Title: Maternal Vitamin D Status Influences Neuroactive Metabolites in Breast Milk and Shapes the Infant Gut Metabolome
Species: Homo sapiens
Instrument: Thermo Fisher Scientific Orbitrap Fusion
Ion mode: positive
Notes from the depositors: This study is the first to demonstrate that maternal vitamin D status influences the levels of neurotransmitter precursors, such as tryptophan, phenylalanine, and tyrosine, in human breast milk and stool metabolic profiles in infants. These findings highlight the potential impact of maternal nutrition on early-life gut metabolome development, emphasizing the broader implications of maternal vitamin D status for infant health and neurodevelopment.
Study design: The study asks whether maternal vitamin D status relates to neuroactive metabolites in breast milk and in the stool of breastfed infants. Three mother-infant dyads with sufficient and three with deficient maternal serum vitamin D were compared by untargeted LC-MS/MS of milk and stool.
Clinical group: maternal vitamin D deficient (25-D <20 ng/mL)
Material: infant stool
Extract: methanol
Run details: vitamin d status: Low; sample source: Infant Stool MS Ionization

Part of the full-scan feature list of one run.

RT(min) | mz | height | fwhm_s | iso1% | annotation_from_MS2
0.24 | 113.9637 | 4.1e5 | 32 | - |
0.41 | 129.0546 | 1.4e5 | 11 | - |
0.65 | 129.0546 | 1.4e5 | 7 | - |
1.08 | 184.9856 | 1.8e5 | 8 | 5 |
1.26 | 128.0192 | 5.9e5 | 2 | - |
1.29 | 128.0192 | 1.8e6 | 2 | - |
1.32 | 110.0087 | 1.1e6 | 3 | - |
1.33 | 125.9862 | 1.1e6 | 5 | - |
1.33 | 123.0403 | 1.0e6 | 4 | - |
1.36 | 129.0200 | 3.7e5 | 14 | - |
1.37 | 151.0352 | 2.5e6 | 5 | 5 |
1.37 | 123.0403 | 1.2e6 | 8 | 12 |
1.37 | 241.9995 | 4.0e5 | 10 | 25 |
1.37 | 143.9968 | 3.9e5 | 12 | 3 |
1.37 | 152.0360 | 3.0e5 | 11 | 9 |
1.37 | 223.9890 | 2.1e5 | 10 | 3 |
1.38 | 128.0192 | 3.6e6 | 6 | 2 |
1.38 | 110.0087 | 1.5e6 | 8 | 3 |
1.38 | 125.9862 | 1.2e6 | 9 | 4 |
1.38 | 100.0244 | 9.1e5 | 12 | 2 |
1.38 | 105.0033 | 4.2e5 | 12 | 12 |
1.38 | 156.0142 | 3.7e5 | 12 | 5 |
1.38 | 132.9982 | 3.5e5 | 12 | 13 |
1.38 | 167.0128 | 2.7e5 | 12 | 6 |
1.38 | 102.9703 | 2.3e5 | 13 | - |
1.38 | 111.0096 | 1.7e5 | 11 | 6 |
1.38 | 218.9836 | 1.6e5 | 10 | - |
1.38 | 146.0298 | 1.5e5 | 13 | 14 |
1.40 | 124.0412 | 1.4e5 | 9 | - |
1.41 | 128.0192 | 3.2e6 | 7 | - |
1.43 | 188.1757 | 1.5e5 | 9 | 9 |
1.43 | 216.9506 | 1.4e5 | 12 | 11 |
1.44 | 239.9665 | 2.1e5 | 11 | - |
1.46 | 110.0088 | 9.4e5 | 2 | - |
1.46 | 130.0863 | 1.7e5 | 17 | 7 |
1.47 | 147.1128 | 2.7e5 | 17 | - |
1.49 | 104.1070 | 1.3e6 | 3 | - |
1.51 | 393.2972 | 2.9e5 | 14 | - |
1.52 | 409.2710 | 8.4e5 | 12 | 24 |
1.52 | 156.0767 | 6.1e5 | 16 | - |
1.56 | 104.1070 | 1.8e6 | 5 | 5 |
1.56 | 175.1189 | 2.9e5 | 16 | 8 |
1.60 | 104.1071 | 1.5e6 | 4 | - |
1.60 | 104.0707 | 8.9e5 | 11 | 4 | C4H10NO2+
1.60 | 162.1125 | 2.1e5 | 11 | 8 |
1.61 | 146.1175 | 7.3e5 | 11 | 8 | C7H16NO2+
1.65 | 161.0921 | 3.5e5 | 11 | - |
1.66 | 131.1179 | 1.6e5 | 10 | 7 |
1.66 | 511.6732 | 1.0e6 | 6 | 59 |
1.66 | 519.6620 | 4.3e5 | 7 | 45 |
1.66 | 175.1077 | 1.4e5 | 13 | 10 |
1.70 | 527.6481 | 2.9e5 | 8 | 49 |
1.70 | 601.7044 | 2.2e5 | 7 | 65 |
1.72 | 192.0554 | 1.9e5 | 9 | - |
1.74 | 203.0526 | 5.1e5 | 10 | 7 |
1.75 | 219.0265 | 4.8e5 | 10 | 7 |
1.75 | 154.0975 | 1.7e5 | 9 | 9 | N-Acetylhistamine, C7H11N3O [M+H]+
1.76 | 120.0655 | 2.9e5 | 11 | - | C4H10NO3+
1.76 | 256.1027 | 1.6e5 | 10 | 8 |
1.76 | 200.0442 | 1.4e5 | 10 | 13 |
1.77 | 176.1029 | 3.1e5 | 12 | 7 | Citrulline, C6H13N3O3 [M+H]+
1.77 | 282.0870 | 2.6e5 | 8 | 6 |
1.78 | 159.0764 | 2.1e5 | 13 | 7 | C6H11N2O3+
1.79 | 246.1084 | 2.1e5 | 14 | 10 | C9H16N3O5+
1.79 | 298.0619 | 1.9e5 | 10 | - |
1.79 | 132.0768 | 1.8e5 | 10 | - |
1.80 | 258.1445 | 2.0e6 | 10 | 12 | C11H20N3O4+
1.80 | 270.1182 | 2.0e5 | 10 | 10 |
1.81 | 264.1187 | 1.0e6 | 12 | 9 | C9H18N3O6+
1.82 | 198.0972 | 1.7e5 | 13 | 8 |
1.83 | 127.0390 | 2.8e5 | 24 | 6 | C6H7O3+
1.85 | 116.0706 | 1.9e6 | 6 | - |
1.85 | 163.0600 | 6.4e5 | 23 | 6 |
1.85 | 145.0495 | 4.3e5 | 22 | 6 |
1.86 | 145.1334 | 1.2e6 | 8 | 7 |
1.86 | 546.2019 | 3.1e5 | 13 | 24 |
1.91 | 116.0705 | 1.9e6 | 8 | 5 |
1.95 | 186.0759 | 2.1e6 | 16 | 9 | C8H12NO4+
1.95 | 325.1123 | 2.0e6 | 19 | 12 |
1.95 | 138.0549 | 1.6e6 | 16 | 7 | C7H8NO2+
1.95 | 471.1699 | 1.1e6 | 18 | 21 |
1.95 | 168.0654 | 4.6e5 | 16 | 9 | C8H10NO3+
1.95 | 506.2071 | 3.1e5 | 29 | 22 |
1.95 | 126.0550 | 1.6e5 | 19 | - | C6H8NO2+
1.96 | 144.0654 | 3.7e5 | 19 | 9 | C6H10NO3+
1.98 | 204.0864 | 6.9e6 | 16 | 9 | C8H14NO5+
1.98 | 222.0969 | 3.1e6 | 16 | 8 |
2.03 | 512.1964 | 8.2e5 | 25 | 24 |
2.03 | 610.2249 | 1.7e5 | 21 | 49 |
2.03 | 366.1393 | 1.7e5 | 23 | - | C14H24NO10+
2.04 | 489.1801 | 2.3e6 | 16 | 20 |
2.04 | 343.1230 | 1.3e6 | 19 | 13 |
2.04 | 309.1175 | 1.2e6 | 18 | 14 |
2.04 | 635.2375 | 1.0e6 | 23 | - |
2.04 | 384.1495 | 5.4e5 | 17 | - | C14H26NO11+
2.04 | 273.0967 | 2.5e5 | 18 | - | C12H17O7+
2.04 | 327.1283 | 1.9e5 | 15 | 15 |
2.04 | 529.1991 | 1.8e5 | 21 | 46 |
2.04 | 224.1127 | 1.7e5 | 9 | 11 |
2.04 | 291.1072 | 1.4e5 | 18 | 14 |
2.07 | 189.1232 | 5.7e5 | 7 | 8 |
2.07 | 310.1129 | 3.3e5 | 8 | 12 |
2.07 | 230.1862 | 1.5e5 | 8 | - |
2.08 | 118.0862 | 1.4e6 | 6 | 4 | C5H12NO2+
2.08 | 530.2069 | 6.7e5 | 11 | 23 |
2.08 | 293.1229 | 1.9e5 | 7 | 15 |
2.09 | 159.1491 | 3.5e5 | 7 | 9 | C8H19N2O+
2.09 | 636.2411 | 3.0e5 | 23 | - |
2.09 | 617.2272 | 2.4e5 | 22 | - | C24H41O18+
2.09 | 606.2591 | 2.4e5 | 8 | 27 |
2.11 | 174.0760 | 1.5e5 | 18 | 8 | C7H12NO4+
2.16 | 150.0583 | 1.9e5 | 18 | - |
2.29 | 172.9770 | 1.4e5 | 21 | - |
2.46 | 332.0950 | 1.5e5 | 14 | 15 | C11H19NNaO9+
2.48 | 310.1126 | 1.6e7 | 11 | 11 | C11H20NO9+
2.48 | 292.1022 | 4.2e6 | 11 | 11 | C11H18NO8+
2.48 | 274.0917 | 4.0e6 | 11 | 11 | C11H16NO7+
2.48 | 264.1077 | 2.0e5 | 12 | 13 | C10H18NO7+
2.48 | 348.0690 | 1.9e5 | 13 | 12 |
2.48 | 355.1710 | 1.8e5 | 12 | 14 |
2.49 | 619.2176 | 8.4e5 | 10 | 29 | C22H39N2O18+
2.80 | 530.2072 | 1.5e5 | 14 | 26 |
2.81 | 634.2171 | 1.5e6 | 15 | - | C23H40NO19+
2.85 | 635.2208 | 4.3e5 | 15 | 27 |
2.90 | 150.0583 | 1.7e5 | 12 | - |
2.94 | 489.1808 | 5.1e5 | 11 | 22 |
2.96 | 635.2382 | 2.2e5 | 11 | 30 |
2.96 | 129.0546 | 1.5e5 | 121 | - |
2.96 | 500.1786 | 1.4e5 | 9 | 41 |
2.97 | 124.0393 | 4.8e5 | 6 | 7 | C6H6NO2+
3.00 | 177.0659 | 1.9e5 | 6 | 13 |
3.00 | 527.1378 | 1.7e5 | 11 | 38 |
3.07 | 512.1967 | 4.5e5 | 18 | 22 |
3.15 | 601.7176 | 1.7e5 | 17 | - |
3.16 | 137.0457 | 8.1e5 | 11 | 5 |
3.23 | 136.0757 | 1.7e5 | 16 | - | C8H10NO+
3.27 | 165.0546 | 2.1e5 | 16 | - |
3.28 | 182.0811 | 9.4e5 | 15 | - | C9H12NO3+
3.47 | 132.1019 | 1.3e6 | 22 | 6 |
3.54 | 132.1019 | 1.2e6 | 8 | - |
3.64 | 153.0407 | 2.4e5 | 19 | 6 |
3.74 | 129.0546 | 1.4e5 | 14 | - |
4.04 | 290.9797 | 1.7e5 | 19 | - |
4.23 | 129.0546 | 1.4e5 | 25 | - |
4.56 | 129.0546 | 1.4e5 | 5 | - |
4.64 | 129.0546 | 1.4e5 | 21 | - |
4.99 | 129.0546 | 1.4e5 | 4 | - |
5.38 | 129.0546 | 1.4e5 | 9 | - |
5.64 | 129.0546 | 1.4e5 | 39 | - |
6.82 | 141.9586 | 2.7e5 | 380 | - |
6.88 | 120.0808 | 3.0e5 | 5 | - |
7.06 | 120.0807 | 7.1e5 | 13 | 7 | C8H10N+
7.07 | 166.0862 | 1.7e6 | 22 | 10 | C9H12NO2+
8.34 | 113.9637 | 3.3e5 | 172 | - |
9.02 | 113.9637 | 3.4e5 | 24 | - |
9.13 | 179.0927 | 1.7e5 | 158 | - | C8H11N4O+
9.16 | 113.9637 | 3.6e5 | 9 | - |
9.51 | 113.9637 | 3.7e5 | 25 | - |
9.70 | 211.1077 | 2.9e5 | 8 | 11 | C10H15N2O3+
9.74 | 220.1179 | 5.1e5 | 8 | 9 | pantothenic acid, C9H17NO5 [M+H]+
9.74 | 195.1227 | 2.4e5 | 58 | - |
9.85 | 205.0969 | 2.9e6 | 8 | 12 | C11H13N2O2+
9.85 | 188.0705 | 2.7e6 | 8 | 12 |
10.02 | 113.9637 | 3.7e5 | 27 | - |
10.21 | 113.9637 | 3.7e5 | 32 | - |
10.22 | 187.1441 | 1.6e5 | 8 | 10 |
10.39 | 281.0992 | 4.3e5 | 8 | 11 |
10.42 | 225.1233 | 5.1e5 | 3 | - |
10.43 | 186.9562 | 3.4e5 | 130 | - |
10.46 | 225.1232 | 7.5e5 | 5 | 12 | C11H17N2O3+
10.55 | 284.2066 | 5.6e5 | 11 | 14 |
10.56 | 239.1488 | 5.8e5 | 11 | 12 |
10.64 | 113.9637 | 3.7e5 | 6 | - |
10.65 | 326.0375 | 2.0e5 | 8 | 12 |
10.73 | 113.9637 | 3.5e5 | 3 | - |
10.78 | 229.1183 | 2.4e5 | 8 | 11 | C10H17N2O4+
10.92 | 113.9637 | 3.5e5 | 9 | - |
10.98 | 186.9562 | 3.8e5 | 32 | - |
11.02 | 113.9637 | 3.4e5 | 4 | - |
11.04 | 328.2327 | 8.0e5 | 8 | 15 |
11.04 | 283.1750 | 6.5e5 | 8 | 14 | C12H26O7 [M+H]+
11.04 | 300.2016 | 2.5e5 | 8 | 13 | C12H26O7 [M+NH4]+
11.15 | 113.9637 | 3.5e5 | 9 | - |
11.16 | 186.9562 | 4.1e5 | 17 | - |
11.25 | 113.9637 | 3.5e5 | 4 | - |
11.31 | 113.9637 | 3.5e5 | 4 | - |
11.33 | 154.9902 | 1.9e5 | 104 | 6 |
11.35 | 128.9508 | 1.5e5 | 2 | - |
11.36 | 113.9637 | 3.7e5 | 189 | 3 |
11.38 | 327.2012 | 6.6e5 | 9 | 17 | C14H30O8 [M+H]+
11.38 | 344.2278 | 5.0e5 | 9 | 16 | C14H30O8 [M+NH4]+
11.40 | 372.2589 | 8.6e5 | 9 | 18 |
11.40 | 154.9902 | 2.1e5 | 6 | - |
11.42 | 416.3731 | 2.8e5 | 592 | - |
11.46 | 186.9562 | 4.7e5 | 10 | - |
11.46 | 128.9508 | 1.5e5 | 471 | - |
11.50 | 186.9562 | 4.2e5 | 6 | - |
11.51 | 182.1903 | 2.7e5 | 8 | 15 |
11.59 | 186.9562 | 4.1e5 | 8 | - |
11.59 | 252.1430 | 1.5e5 | 9 | 28 |
11.63 | 312.2168 | 3.3e5 | 8 | 19 | CAR 10:2, C17H29NO4 [M+H]+
11.66 | 416.2851 | 6.3e5 | 8 | 20 |
11.66 | 371.2270 | 5.7e5 | 9 | 19 |
11.66 | 388.2538 | 4.9e5 | 9 | 18 |
11.66 | 217.1220 | 3.3e5 | 8 | 24 |
11.76 | 186.9562 | 4.0e5 | 3 | - |
11.88 | 415.2535 | 5.2e5 | 8 | 21 |
11.89 | 432.2799 | 5.1e5 | 8 | - |
11.90 | 460.3111 | 4.7e5 | 8 | 23 |
12.02 | 186.9562 | 4.3e5 | 16 | - |
12.08 | 186.9562 | 4.3e5 | 6 | - |
12.09 | 504.3372 | 4.9e5 | 7 | 26 |
12.09 | 476.3059 | 4.7e5 | 8 | 25 |
12.09 | 459.2795 | 4.6e5 | 9 | 23 |
12.12 | 265.1507 | 1.8e5 | 9 | 5 |
12.27 | 503.3056 | 3.6e5 | 9 | - |
12.27 | 520.3321 | 3.5e5 | 9 | 26 | C22H50NO12+
12.27 | 548.3633 | 3.1e5 | 8 | 28 |
12.30 | 186.9562 | 4.4e5 | 15 | - |
12.33 | 205.0794 | 3.8e5 | 9 | 11 |
12.45 | 564.3581 | 3.0e5 | 9 | 28 | dodecaethylene glycol, C24H50O13 [M+NH4]+
12.45 | 547.3317 | 2.8e5 | 8 | 28 |
12.45 | 592.3893 | 1.9e5 | 9 | 30 |
12.51 | 186.9562 | 4.5e5 | 40 | - |
12.61 | 608.3842 | 2.4e5 | 8 | 31 | C26H58NO14+
12.61 | 591.3577 | 2.0e5 | 9 | 31 |
12.61 | 636.4153 | 1.5e5 | 7 | 35 |
12.69 | 338.1935 | 1.7e5 | 9 | 32 |
12.77 | 318.1961 | 1.6e5 | 9 | 9 |
12.81 | 360.2068 | 2.1e5 | 9 | 40 |
12.83 | 222.1852 | 3.2e5 | 7 | 15 | C14H24NO+
12.91 | 340.2092 | 1.9e5 | 8 | 8 |
12.93 | 167.0702 | 3.8e5 | 7 | - | C9H11O3+
12.93 | 382.2195 | 2.0e5 | 9 | 42 |
12.93 | 179.0637 | 1.8e5 | 12 | - |
12.95 | 253.1508 | 1.7e5 | 8 | 25 |
13.02 | 523.3030 | 1.4e5 | 11 | 19 |
13.07 | 186.9562 | 4.5e5 | 14 | - |
13.07 | 404.2327 | 1.5e5 | 10 | 45 |
13.09 | 545.3160 | 1.8e5 | 12 | 26 |
13.18 | 567.3289 | 2.6e5 | 12 | 60 |
13.24 | 589.3419 | 2.8e5 | 12 | 63 |
13.31 | 186.9562 | 4.3e5 | 5 | - |
13.34 | 611.3548 | 3.5e5 | 12 | 60 |
13.39 | 633.3677 | 3.5e5 | 13 | 66 |
13.45 | 206.0812 | 1.7e5 | 7 | 12 | Indolelactic acid, C11H11NO3 [M+H]+
13.51 | 244.1455 | 1.6e5 | 11 | 24 |
13.52 | 195.6356 | 2.4e5 | 9 | 23 |
13.53 | 256.1453 | 7.4e5 | 9 | 27 |
13.68 | 186.9562 | 4.2e5 | 4 | - |
13.73 | 510.6338 | 1.6e5 | 15 | 77 |
13.88 | 186.9562 | 4.4e5 | 16 | - |
13.97 | 245.1533 | 2.6e5 | 11 | 27 |
13.97 | 257.1530 | 2.3e6 | 9 | 29 |
14.11 | 186.9562 | 4.4e5 | 4 | - |
14.15 | 186.9562 | 4.7e5 | 4 | - |
14.25 | 186.9562 | 4.5e5 | 5 | - |
14.29 | 309.2271 | 1.7e5 | 12 | - | C15H33O6+
14.32 | 186.9562 | 4.5e5 | 12 | - |
14.43 | 258.1611 | 1.6e5 | 10 | 28 |
14.44 | 405.2633 | 1.9e5 | 8 | 30 | C24H37O5+
14.45 | 183.0780 | 1.1e6 | 8 | 7 | C6H15O4P [M+H]+
14.45 | 155.0468 | 1.6e5 | 8 | 4 |
14.54 | 186.9562 | 4.5e5 | 4 | - |
14.62 | 186.9562 | 4.5e5 | 8 | - |
14.67 | 171.1492 | 4.0e5 | 10 | 10 |
14.70 | 371.2575 | 5.0e5 | 9 | 28 |
14.70 | 353.2475 | 1.4e5 | 15 | 25 | C24H33O2+
14.70 | 389.2684 | 5.3e5 | 9 | 30 | C24H37O4+
14.70 | 407.2790 | 2.8e5 | 8 | - |
14.76 | 186.9562 | 4.4e5 | 6 | - |
14.81 | 113.9637 | 2.6e5 | 25 | - |
14.81 | 148.0869 | 1.9e5 | 12 | 11 | C8H10N3+
14.81 | 259.1689 | 1.6e5 | 10 | 28 |
14.90 | 251.1641 | 1.7e5 | 8 | 17 | C15H23O3+
14.94 | 113.9637 | 2.5e5 | 12 | - |
15.11 | 186.9562 | 4.3e5 | 3 | - |
15.19 | 154.9902 | 2.5e5 | 464 | - |
15.28 | 296.1767 | 6.0e5 | 10 | 7 |
15.31 | 296.6784 | 2.2e5 | 10 | 3 |
15.31 | 316.2845 | 2.3e5 | 8 | 20 |
15.36 | 136.0215 | 3.2e6 | 5 | - |
15.38 | 389.2684 | 2.1e5 | 8 | 28 | C24H37O4+
15.38 | 407.2789 | 1.8e5 | 8 | - |
15.40 | 371.2576 | 4.2e5 | 8 | 29 |
15.45 | 230.2478 | 1.5e5 | 7 | 15 |
15.48 | 144.1382 | 2.7e5 | 9 | - |
15.52 | 136.0214 | 1.1e7 | 13 | 0 |
15.54 | 137.0247 | 7.5e5 | 16 | - |
15.65 | 113.9637 | 2.3e5 | 115 | - |
15.67 | 136.0214 | 6.9e6 | 4 | - |
15.73 | 585.3260 | 1.7e5 | 9 | 36 |
15.77 | 595.2706 | 1.6e5 | 9 | 57 |
15.77 | 298.2740 | 1.5e5 | 8 | 20 |
15.81 | 136.0215 | 3.8e6 | 5 | - |
15.88 | 136.0216 | 2.8e6 | 2 | - |
15.91 | 136.0215 | 2.5e6 | 16 | - |
15.91 | 337.1982 | 2.7e5 | 8 | 18 |
15.99 | 389.2684 | 2.6e5 | 9 | 27 | C24H37O4+
16.01 | 186.9562 | 4.3e5 | 48 | - |
16.06 | 288.2896 | 2.4e5 | 13 | 18 |
16.10 | 330.2638 | 3.3e5 | 8 | 21 | C18H36NO4+
16.12 | 318.3002 | 2.4e5 | 9 | 21 |
16.15 | 186.9562 | 4.2e5 | 9 | - |
16.18 | 303.0583 | 2.9e5 | 91 | - |
16.23 | 139.0754 | 1.7e5 | 15 | - |
16.34 | 444.3680 | 2.3e5 | 8 | 29 | CAR 18:0;O, C25H49NO5 [M+H]+
16.34 | 344.1889 | 1.4e5 | 19 | 19 |
16.34 | 286.2740 | 1.4e5 | 13 | 20 | C17H36NO2+
16.46 | 300.2892 | 5.9e6 | 8 | 18 |
16.46 | 282.2788 | 1.4e6 | 8 | 18 | C18H36NO+
16.48 | 173.1536 | 2.9e5 | 4 | 13 |
16.49 | 236.2220 | 1.9e5 | 12 | 14 |
16.49 | 191.1640 | 3.2e6 | 9 | 11 | C10H23O3+
16.49 | 213.1459 | 2.0e6 | 10 | 10 |
16.49 | 290.0810 | 2.1e5 | 8 | 10 |
16.50 | 115.1117 | 3.2e5 | 6 | 7 | C7H15O+
16.53 | 186.9562 | 4.4e5 | 4 | - |
16.55 | 552.3346 | 1.9e5 | 8 | 33 |
16.60 | 186.9562 | 4.7e5 | 6 | - |
16.61 | 258.2791 | 1.4e5 | 8 | 17 |
16.66 | 389.2683 | 8.2e5 | 8 | 27 |
16.66 | 353.2474 | 3.7e5 | 8 | 29 | C24H33O2+
16.66 | 371.2577 | 1.9e5 | 8 | 27 |
16.69 | 407.2789 | 1.6e5 | 10 | 27 |
16.70 | 370.2046 | 2.0e5 | 12 | - |
16.73 | 302.3051 | 9.8e5 | 9 | 19 |
16.73 | 372.3103 | 4.6e5 | 9 | 23 |
16.80 | 186.9562 | 4.9e5 | 10 | - |
16.88 | 186.9562 | 5.1e5 | 5 | - |
16.89 | 158.9613 | 5.0e5 | 647 | - |
16.92 | 186.9562 | 5.1e5 | 2 | - |
17.00 | 169.9773 | 1.8e5 | 582 | - |
17.01 | 186.9562 | 5.3e5 | 6 | - |
17.02 | 300.2896 | 4.2e5 | 12 | 20 |
17.03 | 343.2954 | 3.4e5 | 8 | 22 | C19H39N2O3+
17.07 | 186.9562 | 5.0e5 | 7 | - |
17.12 | 398.3263 | 3.0e5 | 10 | 28 | CAR 16:1, C23H43NO4 [M+H]+
17.15 | 316.3209 | 4.1e5 | 10 | 22 |
17.15 | 409.2946 | 3.3e5 | 9 | 27 |
17.16 | 373.2733 | 8.6e5 | 9 | 28 |
17.16 | 555.3518 | 5.6e5 | 9 | 38 |
17.16 | 355.2631 | 2.6e5 | 9 | 28 |
17.22 | 403.3204 | 1.7e5 | 10 | 33 | C26H43O3+
17.22 | 192.1383 | 1.5e5 | 8 | 14 | C12H18NO+
17.28 | 186.9562 | 5.1e5 | 10 | - |
17.34 | 181.1223 | 1.8e5 | 10 | 11 |
17.36 | 583.2541 | 2.4e5 | 8 | 35 |
17.42 | 186.9562 | 5.2e5 | 14 | - |
17.48 | 314.3051 | 7.3e5 | 9 | 23 | C19H40NO2+
17.49 | 424.3417 | 6.2e5 | 9 | 29 | CAR 18:2, C25H45NO4 [M+H]+
17.61 | 373.2729 | 3.9e6 | 9 | 25 |
17.62 | 355.2627 | 1.5e6 | 9 | 25 | C24H35O2+
17.62 | 391.2839 | 7.2e5 | 13 | 27 |
17.64 | 426.3210 | 2.8e5 | 10 | 30 |
17.68 | 158.1539 | 3.4e5 | 10 | 10 |
17.70 | 186.9562 | 4.7e5 | 3 | - |
17.77 | 113.9637 | 1.7e5 | 156 | - |
17.81 | 186.9562 | 5.2e5 | 8 | - |
17.86 | 186.9562 | 5.0e5 | 4 | - |
17.93 | 400.3412 | 2.4e6 | 8 | 23 | CAR 16:0, C23H45NO4 [M+H]+
17.93 | 186.9562 | 5.3e5 | 6 | - |
17.93 | 249.2060 | 1.4e5 | 11 | 15 | C13H29O4+
17.95 | 424.3418 | 2.4e5 | 10 | 30 | C25H46NO4+
18.06 | 186.9562 | 5.3e5 | 6 | - |
18.07 | 111.0203 | 2.8e5 | 219 | - |
18.24 | 426.3569 | 1.9e6 | 8 | 25 |
18.24 | 583.2541 | 1.5e5 | 9 | 34 |
18.37 | 186.9562 | 5.0e5 | 9 | - |
18.49 | 186.9562 | 5.0e5 | 5 | - |
18.57 | 186.9562 | 4.9e5 | 4 | - |
18.74 | 186.9562 | 4.8e5 | 3 | - |
18.74 | 190.1339 | 1.9e5 | 11 | 12 |
18.78 | 209.1536 | 1.8e5 | 15 | 15 |
18.82 | 186.9562 | 5.1e5 | 7 | - |
18.82 | 111.0203 | 2.7e5 | 33 | - |
18.91 | 375.2890 | 2.0e5 | 9 | 25 |
18.91 | 357.2787 | 4.8e5 | 10 | 26 |
18.91 | 539.3572 | 2.5e5 | 10 | 37 |
18.91 | 311.1852 | 2.4e5 | 10 | 18 |
18.96 | 186.9562 | 4.7e5 | 28 | - |
19.02 | 331.0021 | 2.8e5 | 11 | - |
19.03 | 327.0079 | 9.0e5 | 11 | 10 |
19.21 | 399.2444 | 1.9e5 | 14 | - |
19.22 | 428.3730 | 2.6e5 | 10 | 30 |
19.24 | 376.2586 | 1.6e7 | 10 | 22 | C21H34N3O3+
19.24 | 393.2850 | 3.5e6 | 13 | 20 |
19.24 | 398.2409 | 8.3e5 | 13 | - |
19.24 | 237.1065 | 2.7e5 | 11 | 27 |
19.24 | 235.6024 | 1.7e5 | 11 | - |
19.24 | 228.1201 | 1.5e5 | 11 | 23 |
19.24 | 404.2191 | 1.4e5 | 8 | 47 |
19.24 | 236.1063 | 1.8e5 | 10 | - |
19.27 | 421.3168 | 9.1e5 | 18 | 24 |
19.27 | 182.0092 | 6.7e5 | 12 | 8 |
19.48 | 186.9562 | 4.4e5 | 6 | - |
19.53 | 186.9562 | 4.5e5 | 3 | - |
19.53 | 111.0203 | 2.7e5 | 48 | - |
19.63 | 186.9562 | 4.6e5 | 9 | - |
19.69 | 415.2113 | 1.9e5 | 10 | 29 |
